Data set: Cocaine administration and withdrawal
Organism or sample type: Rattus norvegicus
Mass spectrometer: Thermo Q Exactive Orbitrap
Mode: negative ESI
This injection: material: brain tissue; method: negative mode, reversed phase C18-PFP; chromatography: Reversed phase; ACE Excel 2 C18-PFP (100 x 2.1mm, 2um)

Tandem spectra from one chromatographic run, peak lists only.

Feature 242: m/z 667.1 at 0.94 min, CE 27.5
++++ [above 60% of base peak]	503.0
+++ [25-60%]	341.0	504.0
++ [5-25%]	323.1	342.0	424.9	545.3	546.3	587.2	588.1	604.9	605.9
+ [below 5%]	221.1	324.1	426.0

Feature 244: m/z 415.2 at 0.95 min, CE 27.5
++++ [above 60% of base peak]	179.0
+++ [25-60%]	253.1
++ [5-25%]	131.0	143.0	161.1	221.1	235.0	263.0
+ [below 5%]	119.0	280.8	323.1	341.0	354.9

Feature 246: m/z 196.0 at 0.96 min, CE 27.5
++++ [above 60% of base peak]	179.0
+++ [25-60%]	135.0	152.0
++ [5-25%]	134.0
+ [below 5%]	71.9	78.9	109.1	129.0	177.0

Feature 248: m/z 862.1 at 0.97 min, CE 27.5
++++ [above 60% of base peak]	665.2
+++ [25-60%]	503.0
++ [5-25%]	341.0	425.0	545.2	587.0	605.0
+ [below 5%]	323.1	647.1	763.2

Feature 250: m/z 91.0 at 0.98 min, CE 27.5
++++ [above 60% of base peak]	90.9
++ [5-25%]	58.9	70.9	89.1

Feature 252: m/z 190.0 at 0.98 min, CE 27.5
++++ [above 60% of base peak]	145.9
++ [5-25%]	88.9

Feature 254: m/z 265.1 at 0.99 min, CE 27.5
++++ [above 60% of base peak]	203.0
+++ [25-60%]	127.9	221.0	246.9
++ [5-25%]	204.1	222.2
+ [below 5%]	127.0	132.0	154.0	178.0	179.1

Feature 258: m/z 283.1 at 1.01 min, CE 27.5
++++ [above 60% of base peak]	150.9
++ [5-25%]	152.0

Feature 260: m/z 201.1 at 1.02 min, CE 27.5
++++ [above 60% of base peak]	156.0

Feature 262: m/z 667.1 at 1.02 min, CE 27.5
++++ [above 60% of base peak]	504.0
+++ [25-60%]	341.0	342.0	503.0	588.2	605.9
++ [5-25%]	221.0	323.2	324.1	383.1	384.1	424.8	426.0	443.0	443.9	485.1	486.1	505.2	546.2	587.2	605.1	648.0

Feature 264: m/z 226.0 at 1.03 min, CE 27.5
++++ [above 60% of base peak]	208.0
+++ [25-60%]	146.0	154.1
++ [5-25%]	88.9	110.0	128.0	164.0	165.0	182.0
+ [below 5%]	163.4	209.0

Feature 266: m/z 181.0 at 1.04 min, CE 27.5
++++ [above 60% of base peak]	180.9
+++ [25-60%]	137.9
++ [5-25%]	137.2
+ [below 5%]	122.0	139.1
